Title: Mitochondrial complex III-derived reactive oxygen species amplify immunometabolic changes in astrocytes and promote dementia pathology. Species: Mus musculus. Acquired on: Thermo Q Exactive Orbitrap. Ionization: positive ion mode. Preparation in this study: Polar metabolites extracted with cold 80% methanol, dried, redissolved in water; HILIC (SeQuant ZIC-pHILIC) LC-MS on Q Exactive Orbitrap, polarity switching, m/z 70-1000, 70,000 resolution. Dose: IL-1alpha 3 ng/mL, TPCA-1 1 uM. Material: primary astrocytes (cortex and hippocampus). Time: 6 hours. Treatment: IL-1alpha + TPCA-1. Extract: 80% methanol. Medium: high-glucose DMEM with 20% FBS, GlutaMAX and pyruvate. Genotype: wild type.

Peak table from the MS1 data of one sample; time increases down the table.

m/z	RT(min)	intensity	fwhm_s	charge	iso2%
136.042	8.24	4.5e4	14	-	-
343.083	8.24	4.5e4	21	-	-
202.074	8.24	3.8e4	9	-	-
385.093	8.24	3.0e4	11	-	-
162.050	8.26	2.0e5	15	1	-
190.107	8.26	1.7e5	19	-	-
339.137	8.26	1.5e5	12	1	-
396.195	8.26	1.4e5	10	1	-
418.176	8.26	1.1e5	10	1	-
377.092	8.26	9.1e4	12	-	-
421.127	8.26	8.9e4	14	1	47
166.048	8.26	6.6e4	68	-	-
456.203	8.26	6.4e4	9	-	-
282.079	8.26	5.2e4	19	-	-
277.070	8.26	4.1e4	7	-	-
298.053	8.26	4.0e4	11	-	-
323.093	8.26	3.4e4	17	-	-
244.053	8.26	3.4e4	11	-	-
401.124	8.26	3.0e4	10	-	-
811.600	8.26	2.8e4	19	-	-
374.213	8.28	3.2e5	10	1	15
298.160	8.28	2.9e5	10	1	15
320.142	8.28	2.2e5	11	1	14
200.076	8.28	1.7e5	15	-	-
279.058	8.28	1.4e5	19	1	22
260.097	8.28	1.3e5	16	-	-
478.185	8.28	8.7e4	11	-	-
263.135	8.28	8.7e4	12	-	-
245.149	8.28	6.9e4	16	-	-
399.145	8.28	6.5e4	11	-	-
474.214	8.28	6.2e4	10	-	-
364.119	8.28	5.5e4	14	-	-
347.171	8.28	5.0e4	7	-	-
479.187	8.28	5.0e4	9	-	-
270.148	8.28	4.6e4	21	-	-
630.340	8.28	3.8e4	6	-	-
184.065	8.28	3.6e4	36	-	-
703.573	8.28	3.3e4	6	-	-
156.102	8.30	2.4e5	12	1	-
198.087	8.30	2.2e5	15	1	-
213.102	8.30	1.3e5	10	-	-
244.078	8.30	1.1e5	19	-	-
364.070	8.30	8.7e4	26	1	-
375.145	8.30	7.3e4	12	-	-
535.243	8.30	5.6e4	7	-	-
420.143	8.30	4.6e4	12	-	-
224.056	8.30	4.5e4	17	-	-
116.063	8.30	3.7e4	10	-	-
125.027	8.30	3.1e4	57	-	-
762.591	8.30	3.1e4	27	-	-
786.597	8.30	2.9e4	17	-	-
372.197	8.32	2.3e5	9	1	22
315.139	8.32	2.1e5	11	1	-
394.179	8.32	1.8e5	10	1	14
246.094	8.32	1.2e5	11	-	-
96.081	8.32	9.5e4	12	-	-
116.065	8.32	8.1e4	12	-	-
222.108	8.32	8.1e4	15	-	-
118.094	8.32	6.2e4	15	-	-
353.095	8.32	5.3e4	10	-	-
266.059	8.32	4.3e4	17	-	-
185.092	8.32	4.3e4	112	-	-
171.089	8.32	4.0e4	14	-	-
476.169	8.32	3.8e4	9	-	-
379.117	8.32	3.5e4	12	-	-
533.226	8.32	3.2e4	6	-	-
157.097	8.34	1.4e5	15	-	-
296.145	8.34	1.4e5	11	1	-
224.112	8.34	9.8e4	12	-	-
118.093	8.34	8.9e4	14	-	-
126.021	8.34	8.7e4	169	-	-
370.181	8.34	8.5e4	7	-	-
165.056	8.34	8.0e4	98	-	-
416.161	8.34	7.6e4	7	-	-
252.082	8.34	6.0e4	12	-	-
392.163	8.34	5.9e4	9	-	-
241.079	8.34	5.2e4	14	-	-
164.091	8.34	5.2e4	15	-	-
375.077	8.34	4.8e4	12	-	-
218.087	8.34	4.8e4	19	-	-
82.997	8.34	4.8e4	131	-	-
368.078	8.34	4.4e4	21	-	-
277.043	8.34	3.8e4	13	-	-
238.074	8.34	3.6e4	10	-	-
305.063	8.34	3.5e4	21	-	-
324.106	8.34	3.4e4	16	-	-
216.071	8.34	3.1e4	13	-	-
70.065	8.36	2.8e5	9	-	-
219.097	8.36	1.5e5	14	-	-
117.068	8.36	1.2e5	10	-	-
198.061	8.36	1.1e5	12	-	-
337.121	8.36	1.0e5	11	-	-
192.074	8.36	1.0e5	16	-	-
160.097	8.36	9.8e4	17	-	-
160.034	8.36	7.7e4	12	-	-
318.127	8.36	5.8e4	9	-	-
114.066	8.38	2.6e5	6	-	-
146.165	8.38	1.5e5	113	-	-
188.070	8.38	1.2e5	6	-	-
138.055	8.38	5.8e4	86	-	-
359.103	8.38	4.8e4	15	-	-
258.082	8.38	4.8e4	13	-	-
250.050	8.38	3.9e4	17	-	-
131.081	8.38	3.7e4	87	-	-
241.154	8.40	1.2e5	19	-	-
286.032	8.40	7.0e4	20	-	-
220.043	8.40	6.9e4	13	-	-
180.109	8.40	6.9e4	21	-	-
242.062	8.40	5.8e4	14	-	-
313.123	8.40	3.9e4	6	-	-
106.086	8.40	3.2e4	38	-	-
203.139	8.42	3.3e5	15	1	-
261.069	8.42	1.8e5	14	-	-
107.967	8.42	7.9e4	26	-	-
168.076	8.42	4.6e4	29	-	-
116.078	8.42	4.3e4	10	-	-
185.046	8.42	4.1e4	106	-	-
170.081	8.42	3.7e4	33	-	-
145.097	8.42	3.2e4	25	-	-
183.974	8.42	3.0e4	28	-	-
158.092	8.44	1.3e5	13	-	-
143.081	8.44	6.0e4	53	-	-
302.046	8.44	5.6e4	11	-	-
362.053	8.44	4.2e4	10	-	-
243.095	8.47	3.5e4	10	-	-
332.106	8.47	3.0e4	8	-	-
465.104	8.47	2.9e4	13	-	-
235.066	8.49	1.9e5	14	1	-
142.035	8.49	1.0e5	186	-	-
328.159	8.49	6.7e4	9	-	-
168.025	8.49	5.7e4	16	-	-
148.993	8.49	4.6e4	13	-	-
117.102	8.49	3.3e4	139	-	-
227.069	8.51	2.4e5	123	1	-
141.066	8.51	2.4e5	18	-	-
209.051	8.51	2.3e5	19	1	14
224.087	8.51	1.9e5	225	1	17
202.056	8.51	1.4e5	91	-	-
253.066	8.51	1.4e5	15	-	-
267.030	8.51	7.3e4	30	1	-
204.086	8.51	5.7e4	25	-	-
199.041	8.51	5.4e4	23	-	-
308.063	8.51	5.3e4	27	-	-
294.043	8.51	3.9e4	15	-	-
141.051	8.51	3.2e4	76	-	-
229.154	8.53	4.0e5	15	1	-
294.093	8.53	1.2e5	15	1	18
262.128	8.53	7.4e4	25	-	-
257.048	8.53	7.1e4	13	-	-
311.020	8.55	9.8e4	25	1	-
165.060	8.55	4.7e4	45	-	-
221.113	8.55	3.1e4	16	-	-
223.041	8.57	3.8e5	25	1	-
265.051	8.57	2.7e5	27	1	24
280.138	8.57	2.6e5	29	1	-
226.072	8.57	1.7e5	123	1	-
306.028	8.57	1.2e5	20	-	-
348.038	8.57	1.1e5	23	1	29
309.041	8.57	1.0e5	25	1	-
165.045	8.57	8.8e4	17	-	-
225.020	8.57	8.7e4	28	-	-
182.032	8.57	6.3e4	29	-	-
248.004	8.57	5.2e4	22	-	-
432.008	8.57	4.5e4	15	1	-
244.033	8.57	4.3e4	30	-	-
308.025	8.57	3.7e4	20	-	-
241.049	8.57	3.3e4	92	-	-
308.007	8.57	3.2e4	22	-	-
330.973	8.59	3.0e4	17	-	-
215.157	8.61	5.6e4	34	-	-
275.048	8.61	3.9e4	15	-	-
312.110	8.64	1.6e5	17	1	-
389.015	8.64	5.2e4	20	-	-
313.018	8.64	3.3e4	18	-	-
247.003	8.66	3.2e5	25	-	-
350.018	8.66	7.5e4	20	1	-
262.977	8.66	4.5e4	22	-	-
334.092	8.66	3.4e4	15	-	-
263.027	8.68	1.6e5	28	-	-
243.983	8.68	9.5e4	20	-	-
203.006	8.68	8.0e4	29	-	-
249.001	8.68	4.8e4	23	-	-
222.000	8.68	4.5e4	27	-	-
196.096	8.68	4.4e4	15	-	-
175.001	8.68	3.5e4	29	-	-
307.029	8.68	3.4e4	17	-	-
284.959	8.68	3.1e4	17	-	-
348.069	8.68	2.9e4	27	-	-
329.006	8.70	8.8e4	24	-	-
312.999	8.70	3.8e4	24	-	-
126.091	8.70	3.5e4	43	-	-
162.104	8.72	1.2e5	5	-	-
369.212	8.72	1.1e5	18	1	-
102.091	8.72	6.1e4	135	-	-
169.097	8.72	3.3e4	25	-	-
237.030	8.72	3.3e4	32	-	-
200.004	8.72	3.2e4	29	-	-
202.994	8.72	3.1e4	28	-	-
146.081	8.74	1.6e5	10	-	-
189.123	8.74	1.5e5	13	-	-
162.121	8.74	6.9e4	13	-	-
288.029	8.74	5.4e4	29	-	-
167.081	8.74	4.6e4	93	-	-
206.067	8.74	3.8e4	9	-	-
165.000	8.74	3.0e4	39	-	-
260.196	8.76	8.0e4	14	-	-
114.558	8.76	5.8e4	92	-	-
147.076	8.76	5.5e4	25	-	-
368.056	8.76	5.5e4	29	-	-
127.086	8.76	4.8e4	94	-	-
152.082	8.76	4.2e4	27	-	-
176.164	8.76	3.7e4	6	-	-
182.048	8.78	3.2e5	21	1	-
172.060	8.78	7.2e4	14	-	-
240.027	8.78	6.2e4	15	-	-
247.053	8.78	3.3e4	11	-	-
211.068	8.81	2.6e5	11	-	-
122.071	8.81	2.4e5	5	-	-
163.109	8.81	9.4e4	11	-	-
95.044	8.81	3.3e4	35	-	-
105.104	8.83	2.1e5	6	-	-
134.081	8.83	1.7e5	13	-	-
130.050	8.83	1.5e5	29	-	-
184.094	8.83	7.0e4	10	-	-
384.080	8.83	4.6e4	10	-	-
343.054	8.83	3.4e4	19	-	-
147.044	8.85	2.8e5	6	-	-
327.079	8.85	2.0e5	24	-	-
144.102	8.85	1.2e5	20	-	-
203.052	8.85	1.1e5	7	-	-
342.043	8.85	9.3e4	15	-	-
427.054	8.85	7.1e4	30	-	-
88.076	8.85	6.7e4	212	-	-
386.077	8.85	5.9e4	25	-	-
236.037	8.85	5.7e4	9	-	-
390.036	8.85	5.0e4	14	-	-
135.055	8.85	4.7e4	171	-	-
367.046	8.85	4.3e4	13	-	-
122.060	8.85	3.7e4	156	-	-
104.077	8.85	3.5e4	10	-	-
302.120	8.85	3.2e4	10	-	-
322.998	8.85	3.2e4	14	-	-
286.103	8.85	3.1e4	17	-	-
174.076	8.85	2.9e4	28	-	-
285.042	8.87	3.5e5	29	1	-
226.044	8.87	2.3e5	19	-	-
148.114	8.87	1.9e5	30	-	-
264.071	8.87	1.5e5	19	1	23
466.116	8.87	1.3e5	17	1	-
267.107	8.87	1.2e5	30	-	-
309.059	8.87	6.6e4	29	-	-
123.040	8.87	6.4e4	107	-	-
126.127	8.87	5.8e4	39	-	-
151.086	8.87	4.6e4	82	-	-
81.033	8.87	4.6e4	9	-	-
329.077	8.87	3.5e4	19	-	-
266.035	8.87	3.5e4	12	-	-
94.045	8.89	1.9e5	83	-	-
324.092	8.89	6.7e4	20	-	-
124.047	8.89	5.5e4	17	-	-
504.072	8.89	4.4e4	17	-	-
548.107	8.89	4.3e4	21	-	-
308.046	8.89	3.1e4	30	-	-
221.185	8.91	4.1e5	9	1	-
184.045	8.91	3.8e5	106	-	-
164.067	8.91	1.7e5	143	-	-
182.072	8.91	1.7e5	10	-	-
286.053	8.91	1.2e5	22	-	-
182.069	8.91	7.9e4	16	-	-
406.095	8.91	7.9e4	17	-	-
301.016	8.91	6.8e4	29	-	-
265.211	8.91	5.3e4	5	-	-
528.104	8.91	5.0e4	15	-	-
108.044	8.91	4.7e4	14	-	-
127.058	8.91	3.7e4	149	-	-
182.094	8.91	3.4e4	9	-	-
265.058	8.93	3.8e5	22	1	-
147.044	8.93	3.7e5	14	1	-
264.062	8.93	3.7e5	22	-	-
565.187	8.93	2.9e5	14	1	24
207.206	8.93	2.8e5	6	-	-
270.202	8.93	2.5e5	6	-	-
307.062	8.93	2.5e5	24	-	-
137.079	8.93	2.4e5	17	-	-
118.065	8.93	2.1e5	16	-	-
482.090	8.93	1.3e5	15	-	-
587.169	8.93	1.2e5	12	1	15
445.145	8.93	1.2e5	14	1	-
647.176	8.93	9.9e4	12	1	-
444.134	8.93	9.8e4	14	-	-
164.070	8.93	8.5e4	19	-	-
186.043	8.93	7.8e4	69	-	-
526.124	8.93	7.1e4	16	1	-
181.014	8.93	6.6e4	19	-	-
395.097	8.93	5.8e4	9	-	-
328.082	8.93	5.6e4	15	-	-
564.176	8.93	5.4e4	14	-	-
426.150	8.93	4.6e4	11	-	-
649.155	8.93	4.5e4	14	-	-
484.114	8.93	4.1e4	14	-	-
111.044	8.93	3.8e4	143	-	-
255.146	8.93	3.6e4	5	-	-
394.592	8.93	3.5e4	10	-	-
218.027	8.93	3.5e4	29	-	-
486.138	8.93	3.3e4	10	-	-
529.106	8.93	3.1e4	6	-	-
104.111	8.95	3.8e5	10	-	-
121.065	8.95	5.8e4	17	-	-
147.117	8.95	5.6e4	24	-	-
107.049	8.95	3.6e4	11	-	-
350.092	8.95	3.6e4	6	-	-
266.108	8.95	3.0e4	25	-	-
261.144	8.97	3.2e5	18	-	-
183.078	8.97	1.1e5	16	-	-
91.054	8.97	3.3e4	7	-	-
266.114	8.99	2.7e5	33	-	-
217.154	8.99	2.0e5	19	1	-
182.089	8.99	1.8e5	16	-	-
182.088	8.99	1.6e5	14	-	-
388.057	8.99	6.4e4	29	-	-
127.039	8.99	5.4e4	42	-	-
137.059	8.99	4.4e4	15	-	-
768.228	8.99	4.0e4	12	-	-
89.071	8.99	3.5e4	5	-	-
485.635	8.99	3.3e4	9	-	-
685.133	8.99	3.1e4	6	-	-
160.075	8.99	3.1e4	12	-	-
304.087	9.01	3.2e5	25	1	16
122.071	9.01	3.2e5	22	1	17
223.107	9.01	2.8e5	10	-	-
144.048	9.01	1.8e5	28	-	-
173.092	9.01	1.4e5	11	-	-
222.054	9.01	1.1e5	69	-	-
149.071	9.01	6.9e4	182	-	-
206.102	9.01	5.9e4	45	-	-
260.073	9.01	4.9e4	21	-	-
287.040	9.01	4.2e4	32	-	-
383.103	9.01	3.2e4	17	-	-
242.018	9.01	2.9e4	9	-	-
228.097	9.03	2.2e5	11	1	-
156.102	9.03	4.0e4	27	-	-
323.081	9.03	3.5e4	14	-	-
112.061	9.03	3.2e4	9	-	-
113.046	9.03	3.0e4	44	-	-
96.064	9.05	3.1e4	52	-	-
203.052	9.07	8.7e4	15	-	-
244.094	9.07	7.6e4	10	-	-
122.081	9.09	2.0e5	19	-	-
134.060	9.09	3.3e4	48	-	-
165.044	9.12	6.2e4	30	-	-
177.087	9.14	1.0e5	10	-	-
161.092	9.14	4.4e4	19	-	-
244.129	9.14	3.6e4	12	-	-
206.067	9.14	3.1e4	31	-	-
361.083	9.16	8.9e4	14	1	-
152.037	9.16	3.8e4	12	-	-
109.076	9.16	3.5e4	53	-	-
129.102	9.16	3.5e4	50	-	-
181.028	9.18	2.0e5	168	-	-
197.001	9.18	1.6e5	7	-	-
157.061	9.18	9.5e4	13	-	-
240.027	9.18	9.0e4	6	-	-
306.028	9.18	7.1e4	30	-	-
267.049	9.18	6.8e4	16	-	-
225.038	9.18	6.3e4	31	-	-
357.212	9.18	5.9e4	17	-	-
175.001	9.18	5.7e4	9	-	-
203.006	9.18	5.4e4	29	-	-
224.042	9.18	5.1e4	21	-	-
267.030	9.18	4.5e4	27	-	-
350.017	9.18	3.4e4	27	-	-
310.042	9.18	3.4e4	21	-	-
165.058	9.20	6.7e4	26	-	-
348.038	9.20	6.5e4	17	-	-
118.081	9.20	6.0e4	10	-	-
249.001	9.20	3.3e4	16	-	-
227.087	9.22	5.1e4	30	-	-
165.045	9.22	5.0e4	9	-	-
249.069	9.22	3.8e4	17	-	-
210.100	9.25	2.1e5	39	-	-
329.006	9.25	8.4e4	31	-	-
224.112	9.25	8.0e4	17	-	-
304.050	9.25	7.8e4	17	-	-
203.102	9.25	4.5e4	12	-	-
345.026	9.25	4.3e4	17	-	-
157.097	9.25	3.7e4	18	-	-
121.068	9.25	3.6e4	16	-	-
199.041	9.25	3.5e4	27	-	-
263.022	9.25	2.9e4	9	-	-
176.139	9.27	3.9e5	31	1	-
197.089	9.27	1.8e5	10	-	-
132.065	9.27	1.5e5	17	-	-
118.083	9.27	6.0e4	27	-	-
347.067	9.27	3.1e4	23	-	-
87.044	9.29	4.1e4	12	-	-
194.048	9.29	4.0e4	17	-	-
241.041	9.29	3.9e4	18	-	-
282.068	9.31	2.4e5	18	1	16
267.074	9.31	1.3e5	19	-	-
112.075	9.31	4.8e4	37	-	-
